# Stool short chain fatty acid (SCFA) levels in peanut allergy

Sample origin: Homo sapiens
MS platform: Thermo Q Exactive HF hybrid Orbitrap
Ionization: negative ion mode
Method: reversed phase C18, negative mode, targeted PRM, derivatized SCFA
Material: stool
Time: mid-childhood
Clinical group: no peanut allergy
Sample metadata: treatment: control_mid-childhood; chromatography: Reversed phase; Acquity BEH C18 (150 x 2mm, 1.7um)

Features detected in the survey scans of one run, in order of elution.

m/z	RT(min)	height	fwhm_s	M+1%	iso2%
450.1664	8.47	1.0e4	2	-	-
306.0726	8.47	1.0e4	3	-	-
228.9934	8.47	8.5e3	57	-	-
202.9600	8.47	8.0e3	28	-	-
388.8906	8.47	1.0e4	30	-	-
418.0343	8.47	7.8e3	2	-	-
295.8812	8.47	7.4e3	7	-	-
356.9402	8.47	7.4e3	11	-	-
356.1614	8.48	1.0e4	16	-	-
180.9288	8.48	1.0e4	14	-	-
404.0625	8.48	9.8e3	2	-	-
181.9308	8.48	7.9e3	19	-	-
212.0192	8.48	7.9e3	11	-	-
239.9344	8.48	6.9e3	10	-	-
358.0571	8.48	6.4e3	1	-	-
355.1943	8.49	1.2e4	36	-	-
310.1598	8.49	9.8e3	2	-	-
299.1318	8.49	8.2e3	7	-	-
371.1165	8.49	7.8e3	15	-	-
411.8930	8.49	7.7e3	44	-	-
330.1457	8.49	7.1e3	8	-	-
282.9492	8.49	7.0e3	2	-	-
307.1407	8.50	1.7e4	4	-	-
201.0759	8.50	7.1e3	27	-	-
160.9142	8.50	1.3e4	57	-	-
236.1033	8.51	7.2e3	11	-	-
294.1091	8.51	9.7e3	4	-	-
365.8884	8.52	8.3e3	18	-	-
241.1075	8.52	6.2e3	4	-	-
255.1233	8.52	2.0e4	12	-	-
174.9137	8.52	1.7e4	4	-	-
331.1545	8.52	1.5e4	7	-	-
249.9341	8.52	7.8e3	53	-	-
298.1197	8.52	6.5e3	5	-	-
167.8355	8.53	1.0e4	57	-	-
259.1182	8.53	9.2e3	39	-	-
224.9120	8.53	8.1e3	33	-	-
373.1685	8.53	7.2e3	14	-	-
219.8617	8.53	6.1e3	7	-	-
218.9695	8.53	8.3e3	51	-	-
190.9463	8.54	1.0e4	61	-	-
268.8680	8.54	6.9e3	11	-	-
344.1249	8.54	6.8e3	7	-	-
312.8845	8.54	6.3e3	7	-	-
252.1145	8.54	9.1e3	2	-	-
244.8875	8.54	8.0e3	29	-	-
168.9478	8.54	7.1e3	8	-	-
309.8559	8.54	6.5e3	4	-	-
285.1339	8.54	6.5e3	5	-	-
293.8844	8.55	1.7e4	61	-	-
328.8941	8.55	1.1e4	37	-	-
222.9054	8.55	7.6e3	16	-	-
224.8822	8.55	1.3e4	24	-	-
299.0952	8.56	1.1e4	7	-	-
420.8406	8.56	1.1e4	60	-	-
329.8379	8.56	8.2e3	24	-	-
164.0454	8.56	6.8e3	43	-	-
377.8664	8.56	6.4e3	7	-	-
174.9964	8.56	1.7e4	4	-	-
183.0264	8.56	7.0e3	13	-	-
185.0421	8.56	6.3e3	8	-	-
153.8673	8.57	8.1e3	14	-	-
197.8070	8.57	6.8e3	5	-	-
297.1161	8.57	2.5e4	6	-	-
463.1215	8.58	8.6e3	3	-	-
386.8617	8.58	7.3e3	26	-	-
170.8321	8.58	7.9e3	23	-	-
159.9806	8.58	7.8e3	20	-	-
367.1756	8.58	7.6e3	2	-	-
430.9276	8.58	7.2e3	31	-	-
390.9009	8.59	8.1e3	44	-	-
180.9286	8.59	9.9e3	17	-	-
229.1438	8.59	7.4e3	14	-	-
250.1443	8.60	8.9e3	60	-	-
392.8692	8.60	9.0e3	41	-	-
279.9541	8.60	6.5e3	2	-	-
294.0728	8.61	7.8e3	2	-	-
214.1067	8.61	6.6e3	3	-	-
288.8581	8.61	6.1e3	2	-	-
371.1165	8.62	8.7e3	6	-	-
447.2206	8.62	1.8e4	14	-	-
259.9088	8.62	7.7e3	13	-	-
290.0390	8.62	7.2e3	2	-	-
288.9141	8.62	8.0e3	54	-	-
396.8813	8.62	6.5e3	5	-	-
165.9294	8.62	6.4e3	2	-	-
176.8162	8.64	8.5e3	3	-	-
445.0639	8.64	7.9e3	2	-	-
464.8778	8.64	7.1e3	29	-	-
346.1361	8.65	1.7e4	3	-	-
247.0737	8.65	1.6e4	15	-	-
483.9959	8.65	8.3e3	3	-	-
388.1025	8.65	1.8e4	4	-	-
258.1059	8.65	9.6e3	14	-	-
373.1551	8.65	2.8e4	3	-	-
215.0090	8.65	2.4e4	2	-	-
347.0719	8.65	2.4e4	13	-	-
167.1065	8.65	2.2e4	15	-	-
174.9137	8.65	1.7e4	17	-	-
373.0897	8.65	1.1e4	2	-	-
